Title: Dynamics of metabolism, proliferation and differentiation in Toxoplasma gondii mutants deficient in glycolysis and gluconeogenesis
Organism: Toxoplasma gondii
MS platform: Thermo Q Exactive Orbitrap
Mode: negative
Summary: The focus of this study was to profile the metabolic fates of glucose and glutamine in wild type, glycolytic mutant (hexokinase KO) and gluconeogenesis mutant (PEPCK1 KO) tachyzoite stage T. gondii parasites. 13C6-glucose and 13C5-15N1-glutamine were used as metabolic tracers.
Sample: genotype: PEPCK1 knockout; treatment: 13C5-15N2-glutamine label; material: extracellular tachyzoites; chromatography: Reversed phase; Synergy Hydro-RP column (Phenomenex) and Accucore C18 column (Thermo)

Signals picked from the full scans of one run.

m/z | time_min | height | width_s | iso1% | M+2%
294.885 | 12.66 | 7.8e4 | 14 | - | -
356.114 | 12.67 | 1.8e5 | 5 | 22 | -
164.956 | 12.67 | 7.8e4 | 27 | - | -
452.849 | 12.67 | 6.1e4 | 24 | - | -
248.056 | 12.67 | 1.8e5 | 4 | - | -
411.160 | 12.67 | 6.5e4 | 3 | - | -
309.170 | 12.68 | 1.4e5 | 5 | - | -
524.849 | 12.68 | 6.1e4 | 10 | - | -
424.101 | 12.68 | 6.5e4 | 5 | - | -
446.906 | 12.69 | 1.4e5 | 27 | - | -
329.233 | 12.70 | 8.8e4 | 9 | - | -
225.795 | 12.70 | 3.4e5 | 10 | - | -
204.956 | 12.70 | 2.2e5 | 421 | - | -
246.804 | 12.70 | 1.4e5 | 10 | - | -
244.806 | 12.70 | 1.3e5 | 16 | - | -
285.908 | 12.70 | 6.8e4 | 24 | - | -
281.121 | 12.70 | 6.7e4 | 29 | - | -
225.897 | 12.72 | 1.0e5 | 28 | - | -
314.988 | 12.73 | 8.3e4 | 5 | - | -
452.923 | 12.73 | 6.3e4 | 13 | - | -
290.873 | 12.74 | 7.3e4 | 25 | - | -
674.352 | 12.74 | 1.5e5 | 5 | 34 | -
298.887 | 12.74 | 6.1e4 | 21 | - | -
159.978 | 12.74 | 1.2e5 | 130 | - | -
676.350 | 12.75 | 7.3e4 | 3 | - | -
752.368 | 12.76 | 6.4e4 | 3 | - | -
386.860 | 12.77 | 6.5e4 | 26 | - | -
156.894 | 12.78 | 9.3e4 | 28 | - | -
227.793 | 12.78 | 9.8e4 | 5 | - | -
226.801 | 12.78 | 9.7e4 | 81 | - | -
368.889 | 12.79 | 1.7e5 | 232 | - | -
191.945 | 12.79 | 1.3e5 | 316 | - | -
255.770 | 12.80 | 6.0e4 | 5 | - | -
224.803 | 12.80 | 1.5e5 | 53 | - | -
112.998 | 12.80 | 9.1e4 | 9 | - | -
385.307 | 12.80 | 7.6e4 | 4 | - | -
624.360 | 12.81 | 1.5e5 | 5 | - | -
614.331 | 12.82 | 7.6e4 | 3 | - | -
279.160 | 12.83 | 1.7e5 | 4 | - | -
261.149 | 12.83 | 8.1e4 | 2 | - | -
412.966 | 12.83 | 9.3e4 | 9 | - | -
205.050 | 12.84 | 7.0e4 | 3 | - | -
315.254 | 12.84 | 6.0e4 | 4 | - | -
193.050 | 12.85 | 7.5e4 | 71 | - | -
310.174 | 12.85 | 7.3e4 | 4 | - | -
157.011 | 12.85 | 1.1e5 | 30 | - | -
462.091 | 12.85 | 7.9e4 | 3 | - | -
468.161 | 12.85 | 6.2e4 | 3 | - | -
158.053 | 12.85 | 6.2e4 | 7 | - | -
439.106 | 12.86 | 2.1e5 | 5 | - | -
627.095 | 12.86 | 1.5e5 | 3 | - | -
565.125 | 12.86 | 1.3e5 | 5 | - | -
498.141 | 12.86 | 1.2e5 | 4 | - | -
509.094 | 12.86 | 6.5e4 | 4 | - | -
357.146 | 12.86 | 1.7e5 | 4 | - | -
413.105 | 12.86 | 1.6e5 | 5 | - | -
481.092 | 12.86 | 1.5e5 | 6 | - | -
497.065 | 12.86 | 1.5e5 | 5 | 20 | 65
235.133 | 12.86 | 1.4e5 | 5 | - | -
192.115 | 12.86 | 8.4e4 | 2 | - | -
355.151 | 12.86 | 7.7e4 | 5 | - | -
293.728 | 12.86 | 7.6e4 | 4 | - | -
377.137 | 12.86 | 2.6e5 | 5 | - | -
487.109 | 12.86 | 2.6e5 | 6 | 29 | -
419.049 | 12.86 | 2.5e5 | 4 | - | -
383.145 | 12.86 | 2.2e5 | 5 | - | -
445.125 | 12.86 | 1.7e5 | 2 | - | -
555.096 | 12.86 | 1.5e5 | 3 | - | -
367.108 | 12.86 | 1.5e5 | 3 | - | -
475.143 | 12.86 | 1.3e5 | 5 | - | -
241.144 | 12.86 | 1.3e5 | 17 | - | -
112.998 | 12.86 | 1.0e5 | 3 | - | -
481.111 | 12.86 | 8.3e4 | 3 | - | -
257.139 | 12.86 | 7.5e4 | 9 | - | -
121.028 | 12.87 | 3.1e5 | 229 | - | -
383.072 | 12.87 | 2.8e5 | 5 | 25 | -
671.311 | 12.87 | 2.5e5 | 3 | 50 | -
141.054 | 12.87 | 1.9e5 | 20 | - | -
207.050 | 12.87 | 1.4e5 | 2 | - | -
174.084 | 12.87 | 1.4e5 | 15 | - | -
186.084 | 12.87 | 1.2e5 | 41 | - | -
427.042 | 12.87 | 9.2e4 | 1 | - | -
181.086 | 12.87 | 8.6e4 | 2 | - | -
391.142 | 12.87 | 8.5e4 | 3 | - | -
807.286 | 12.87 | 8.4e4 | 2 | - | -
293.452 | 12.87 | 6.9e4 | 3 | - | -
431.037 | 12.87 | 6.7e4 | 1 | - | -
309.207 | 12.87 | 6.4e4 | 8 | - | -
391.075 | 12.87 | 6.2e4 | 4 | - | -
409.093 | 12.87 | 2.6e5 | 4 | - | -
117.054 | 12.87 | 1.8e5 | 155 | - | -
411.090 | 12.87 | 1.5e5 | 3 | - | -
158.081 | 12.87 | 1.2e5 | 1 | - | -
667.299 | 12.87 | 1.0e5 | 2 | - | -
687.283 | 12.87 | 8.3e4 | 2 | - | -
641.275 | 12.87 | 7.8e4 | 2 | - | -
421.118 | 12.88 | 2.2e5 | 5 | 33 | -
413.124 | 12.88 | 2.0e5 | 4 | - | -
379.156 | 12.88 | 1.5e5 | 7 | - | -
745.315 | 12.88 | 9.1e4 | 3 | - | -
292.897 | 12.88 | 7.6e4 | 3 | - | -
421.045 | 12.88 | 1.6e5 | 4 | - | -
101.023 | 12.88 | 1.4e5 | 27 | - | -
549.080 | 12.88 | 1.2e5 | 5 | - | -
407.156 | 12.89 | 2.1e5 | 5 | 37 | -
356.171 | 12.89 | 1.9e5 | 5 | - | -
739.298 | 12.89 | 1.7e5 | 4 | 50 | -
519.046 | 12.89 | 1.1e5 | 4 | - | -
253.144 | 12.89 | 9.5e4 | 8 | - | -
451.059 | 12.89 | 9.3e4 | 3 | - | -
601.013 | 12.89 | 8.0e4 | 3 | - | -
400.174 | 12.89 | 3.4e5 | 4 | 23 | -
461.088 | 12.89 | 2.8e5 | 5 | - | -
559.108 | 12.89 | 2.8e5 | 5 | 24 | -
529.075 | 12.89 | 2.0e5 | 3 | - | -
420.125 | 12.89 | 1.9e5 | 4 | - | -
507.094 | 12.89 | 1.9e5 | 5 | - | -
678.331 | 12.89 | 1.6e5 | 4 | - | -
394.103 | 12.89 | 1.5e5 | 5 | - | -
438.098 | 12.89 | 1.1e5 | 6 | - | -
433.128 | 12.89 | 9.8e4 | 2 | - | -
523.058 | 12.89 | 6.8e4 | 6 | - | -
385.069 | 12.90 | 1.2e5 | 4 | - | -
301.108 | 12.90 | 9.8e4 | 5 | - | -
428.069 | 12.90 | 8.6e4 | 2 | - | -
489.106 | 12.90 | 8.0e4 | 5 | - | -
477.080 | 12.90 | 7.9e4 | 5 | - | -
296.183 | 12.90 | 1.9e5 | 5 | - | -
441.106 | 12.90 | 1.6e5 | 5 | - | -
611.244 | 12.90 | 1.2e5 | 4 | - | -
287.222 | 12.90 | 1.0e5 | 3 | - | -
146.922 | 12.90 | 6.2e4 | 2 | - | -
126.978 | 12.90 | 1.2e5 | 77 | - | -
281.121 | 12.90 | 1.0e5 | 1 | - | -
178.956 | 12.90 | 1.0e5 | 13 | - | -
553.092 | 12.90 | 6.6e4 | 4 | - | -
269.139 | 12.90 | 6.0e4 | 3 | - | -
127.014 | 12.91 | 2.6e5 | 312 | - | -
115.039 | 12.91 | 2.2e5 | 278 | - | -
181.049 | 12.91 | 1.7e5 | 145 | - | -
341.233 | 12.91 | 6.4e4 | 2 | - | -
295.227 | 12.91 | 7.3e4 | 2 | - | -
623.083 | 12.91 | 6.4e4 | 2 | - | -
444.972 | 12.92 | 6.6e4 | 7 | - | -
280.938 | 12.93 | 6.8e4 | 1 | - | -
545.263 | 12.93 | 6.7e4 | 3 | - | -
232.997 | 12.93 | 9.8e4 | 55 | - | -
215.075 | 12.94 | 1.1e5 | 5 | - | -
180.029 | 12.94 | 6.0e4 | 5 | - | -
189.076 | 12.95 | 6.8e4 | 6 | - | -
158.053 | 12.95 | 6.3e4 | 5 | - | -
303.145 | 12.96 | 6.0e4 | 4 | - | -
211.133 | 12.96 | 1.8e5 | 77 | - | -
183.847 | 12.96 | 1.1e5 | 29 | - | -
665.214 | 12.96 | 9.3e4 | 40 | - | -
267.072 | 12.96 | 9.0e4 | 7 | - | -
736.223 | 12.96 | 6.7e4 | 13 | - | -
627.405 | 12.97 | 7.3e4 | 6 | - | -
211.060 | 12.97 | 7.2e4 | 7 | - | -
130.050 | 12.97 | 6.6e4 | 5 | - | -
122.023 | 12.97 | 1.6e5 | 151 | - | -
275.113 | 12.97 | 6.1e4 | 4 | - | -
149.023 | 12.98 | 1.6e5 | 314 | - | -
285.207 | 12.98 | 6.2e4 | 5 | - | -
207.138 | 12.98 | 2.3e5 | 10 | - | -
257.175 | 13.00 | 1.9e5 | 6 | - | -
305.118 | 13.00 | 1.9e5 | 5 | 30 | -
446.905 | 13.00 | 1.3e5 | 62 | - | -
446.832 | 13.00 | 7.3e4 | 10 | - | -
705.297 | 13.01 | 6.5e4 | 4 | - | -
316.874 | 13.03 | 1.6e5 | 50 | - | -
328.903 | 13.03 | 8.5e4 | 5 | - | -
248.802 | 13.03 | 6.7e4 | 6 | - | -
216.087 | 13.03 | 6.1e4 | 8 | - | -
462.878 | 13.03 | 6.9e4 | 29 | - | -
779.207 | 13.03 | 6.6e4 | 11 | - | -
195.050 | 13.05 | 8.2e4 | 30 | - | -
593.130 | 13.05 | 7.7e4 | 4 | - | -
654.371 | 13.06 | 1.2e5 | 5 | 36 | -
128.958 | 13.06 | 1.1e5 | 85 | - | -
193.034 | 13.06 | 6.5e4 | 17 | - | -
175.060 | 13.06 | 6.5e4 | 15 | - | -
129.974 | 13.07 | 1.5e5 | 281 | - | -
253.144 | 13.07 | 7.6e4 | 6 | - | -
644.341 | 13.07 | 6.4e4 | 3 | - | -
288.936 | 13.07 | 9.9e4 | 33 | - | -
378.845 | 13.07 | 8.5e4 | 36 | - | -
294.885 | 13.07 | 6.5e4 | 17 | - | -
251.165 | 13.07 | 6.0e4 | 8 | - | -
123.901 | 13.08 | 8.8e4 | 27 | - | -
248.887 | 13.08 | 1.2e5 | 54 | - | -
141.018 | 13.09 | 1.6e5 | 187 | - | -
112.998 | 13.09 | 1.1e5 | 2 | - | -
205.071 | 13.09 | 7.6e4 | 5 | - | -
215.868 | 13.09 | 7.1e4 | 39 | - | -
315.254 | 13.10 | 1.3e5 | 8 | - | -
701.191 | 13.10 | 1.1e5 | 24 | - | -
435.166 | 13.10 | 1.0e5 | 4 | - | -
159.877 | 13.11 | 6.3e4 | 9 | - | -
318.872 | 13.12 | 6.0e4 | 15 | - | -
